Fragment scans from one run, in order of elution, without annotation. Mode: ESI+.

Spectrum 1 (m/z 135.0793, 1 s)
{"data": [[84.0325,139],[93.0453,999],[94.0531,846],[107.0860,47],[135.0792,660]]}

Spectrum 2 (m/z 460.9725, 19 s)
{"data": [[72.0816,216],[73.0849,60],[118.0863,166],[119.0900,94],[134.9613,52],[164.9359,45],[182.9349,51],[189.0188,55],[250.9362,49],[268.9457,999],[286.9470,59],[363.0344,52],[442.9532,52]]}

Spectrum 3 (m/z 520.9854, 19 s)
{"data": [[56.9656,195],[67.9663,72],[84.9603,262],[93.9659,71],[98.9758,119],[116.9862,137],[124.9910,110],[134.9962,103],[143.0016,547],[144.9815,93],[154.9418,96],[161.0118,773],[162.9913,84],[172.9522,251],[177.0069,96],[179.0230,92],[186.9911,193],[190.9622,160],[205.0023,514],[217.0762,70],[223.0126,527],[229.0370,72],[248.9920,329],[267.0019,430],[328.9598,122],[337.0092,79],[404.9992,322],[423.0077,999]]}

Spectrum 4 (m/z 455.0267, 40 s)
{"data": [[135.0441,113],[145.0285,126],[163.0390,999],[164.0428,50],[234.9686,109],[252.9793,279],[276.9764,72],[302.9948,52],[330.9898,62],[363.0143,41],[409.0209,272]]}

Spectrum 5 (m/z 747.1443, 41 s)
{"data": [[56.9656,72],[135.0442,105],[143.0014,86],[145.0284,95],[161.0123,59],[163.0389,999],[189.0073,73],[218.9957,49],[231.0188,53],[237.0069,413],[255.0171,330],[273.0285,360],[333.0281,72],[347.0409,48],[375.0382,65],[393.0525,153],[411.0599,108],[429.0707,247],[570.0953,43],[577.1961,41],[729.1327,97],[747.1437,607]]}

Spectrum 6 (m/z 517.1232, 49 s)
{"data": [[116.9862,48],[158.9968,40],[161.0115,45],[163.0387,134],[177.0070,53],[195.0330,48],[213.0425,56],[219.0178,156],[237.0260,264],[255.0549,50],[279.0527,56],[339.0748,362],[357.0462,46],[357.0853,365],[471.1174,999],[517.1212,42]]}

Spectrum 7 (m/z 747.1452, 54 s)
{"data": [[56.9656,76],[135.0440,95],[143.0015,93],[145.0285,106],[161.0121,139],[163.0390,999],[170.9971,62],[189.0074,140],[203.0229,53],[213.0078,46],[218.9963,74],[231.0179,78],[237.0069,516],[249.0292,69],[255.0176,528],[273.0282,507],[305.0353,53],[315.0180,63],[323.0434,76],[333.0291,52],[365.0544,57],[375.0409,76],[393.0503,195],[411.0605,230],[429.0705,455],[555.0812,49],[729.1290,79],[747.1443,928]]}

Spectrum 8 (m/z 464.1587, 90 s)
{"data": [[103.0546,110],[131.0493,999],[163.0753,546]]}

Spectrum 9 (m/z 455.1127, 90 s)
{"data": [[84.9603,318],[102.9709,67],[119.0492,56],[145.0283,101],[161.0605,44],[177.0547,349],[235.9990,168],[237.0079,121],[251.0223,71],[254.0102,112],[255.0178,64],[261.0054,60],[264.0538,49],[267.0413,133],[279.0160,104],[282.0650,140],[285.0515,98],[294.1119,211],[300.0742,92],[335.0465,217],[350.0689,151],[353.0577,128],[368.0805,484],[386.0915,369],[396.0749,201],[414.0858,852],[432.0965,999],[455.1107,45]]}

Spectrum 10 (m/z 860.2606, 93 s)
{"data": [[91.0548,42],[119.0494,142],[124.0395,102],[147.0439,162],[175.0389,496],[207.0650,999],[369.1174,44]]}

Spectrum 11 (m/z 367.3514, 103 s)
{"data": [[100.1125,999],[101.1158,331],[331.1710,65],[367.3509,711]]}

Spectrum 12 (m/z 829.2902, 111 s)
{"data": [[73.1078,62],[159.0923,142],[205.0474,148],[545.2859,80],[611.3101,80],[667.2324,144],[829.2881,999]]}

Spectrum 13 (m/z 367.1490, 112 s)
{"data": [[81.0343,43],[100.1127,999],[101.1159,314],[131.0494,51],[331.1744,42],[367.1500,969]]}

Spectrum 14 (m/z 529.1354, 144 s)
{"data": [[381.0986,128],[399.1760,64],[437.1241,999],[483.1287,105]]}

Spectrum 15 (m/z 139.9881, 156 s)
{"data": [[56.9656,52],[57.9356,47],[74.0972,999],[114.0892,115],[116.9722,217]]}

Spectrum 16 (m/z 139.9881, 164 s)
{"data": [[57.9356,57],[74.0973,999],[114.0893,161],[116.9723,223]]}

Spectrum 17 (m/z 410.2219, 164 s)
{"data": [[217.0755,42],[229.0747,544],[247.0854,518],[258.0780,55],[333.1732,156],[351.1846,339],[369.1951,626],[387.2058,999]]}

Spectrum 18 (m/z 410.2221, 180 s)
{"data": [[217.0748,65],[229.0747,403],[239.0610,47],[247.0855,457],[257.0703,82],[258.0769,115],[276.0886,63],[333.1742,105],[351.1841,256],[369.1954,480],[387.2054,999]]}

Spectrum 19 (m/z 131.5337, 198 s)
{"data": [[56.9657,51],[86.0971,251],[88.0049,692],[88.0238,146],[97.0101,999],[99.0038,41],[106.0153,138],[115.9645,215],[116.9723,83],[122.0195,75],[125.9609,47]]}

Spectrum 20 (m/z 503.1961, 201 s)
{"data": [[112.9916,54],[129.9940,53],[131.0014,100],[148.0049,144],[149.0122,132],[191.0602,45],[225.0435,76],[285.0789,43],[303.0907,40],[340.0981,73],[341.1064,226],[383.1513,133],[457.1899,999],[503.1940,116]]}

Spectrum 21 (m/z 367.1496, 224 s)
{"data": [[54.0529,15],[100.1125,25],[147.1811,17],[302.3039,21],[303.8842,24],[331.1720,29],[343.8793,26],[367.1492,999]]}

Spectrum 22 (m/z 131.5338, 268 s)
{"data": [[86.0970,106],[88.0047,711],[97.0099,999],[106.0151,89],[115.9642,214],[116.9722,78]]}

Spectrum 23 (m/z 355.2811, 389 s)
{"data": [[91.9661,107],[103.0760,24],[204.8868,21],[218.8683,91],[236.8791,24],[276.8743,31],[308.8990,228],[326.9098,33],[331.9150,81],[355.2811,999]]}

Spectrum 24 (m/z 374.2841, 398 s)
{"data": [[90.9771,158],[91.9650,283],[102.0092,51],[164.0581,56],[374.2842,999]]}

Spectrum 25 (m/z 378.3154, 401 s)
{"data": [[76.0804,56],[89.0604,172],[91.9670,130],[92.9381,52],[145.1824,60],[151.0969,94],[203.9426,61],[240.1394,64],[378.3165,999]]}

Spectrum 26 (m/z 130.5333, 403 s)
{"data": [[72.0814,45],[77.9992,54],[87.0045,999],[96.0096,215],[113.9637,274]]}

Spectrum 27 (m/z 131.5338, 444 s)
{"data": [[62.9300,180],[85.0768,135],[86.0973,53],[88.0050,664],[97.0102,999],[106.0153,97],[107.9510,59],[115.9646,177],[116.9726,78],[121.9667,137]]}

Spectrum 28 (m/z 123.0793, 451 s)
{"data": [[82.0532,999]]}

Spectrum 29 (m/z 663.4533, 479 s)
{"data": [[57.0708,338],[147.1164,53],[251.0461,99],[327.0778,748],[327.1138,60],[383.1403,687],[439.2031,764],[495.1989,60],[495.2662,999],[551.3290,270],[607.3901,436],[663.4550,654]]}

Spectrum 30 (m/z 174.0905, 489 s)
{"data": [[65.0270,84],[92.0377,635],[106.0532,99],[111.0558,30],[132.0563,38],[133.0638,533],[147.0793,91],[174.0904,999]]}

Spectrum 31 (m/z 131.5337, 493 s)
{"data": [[85.0766,40],[88.0048,684],[91.0296,669],[97.0100,999],[106.0151,124],[115.9643,226],[116.9722,90]]}

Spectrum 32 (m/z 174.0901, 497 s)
{"data": [[65.0268,95],[92.0374,718],[106.0529,140],[132.0555,30],[133.0635,577],[147.0788,102],[174.0899,999]]}

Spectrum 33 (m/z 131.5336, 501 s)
{"data": [[88.0048,680],[91.0296,629],[97.0100,999],[106.0152,125],[115.9643,248],[116.9723,79]]}

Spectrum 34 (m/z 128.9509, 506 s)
{"data": [[85.0074,205],[86.0070,999],[95.0122,201],[111.9686,259],[112.0998,257]]}

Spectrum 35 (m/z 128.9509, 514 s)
{"data": [[69.9347,100],[70.9425,54],[77.0017,48],[86.0070,999],[87.0560,40],[87.9449,67],[95.0123,256],[105.9555,75],[111.9685,283],[112.0997,74],[123.9657,133]]}

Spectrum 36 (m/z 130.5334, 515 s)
{"data": [[87.0046,999],[96.0098,165],[113.9639,266],[125.9611,66]]}

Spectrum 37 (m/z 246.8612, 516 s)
{"data": [[57.0216,43],[59.9650,45],[180.8894,92],[190.0641,119],[201.0783,62],[208.8824,143],[219.0901,999],[226.8932,590],[233.7828,58]]}

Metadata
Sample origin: Solanum tuberosum
Mass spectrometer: Orbitrap
Sample: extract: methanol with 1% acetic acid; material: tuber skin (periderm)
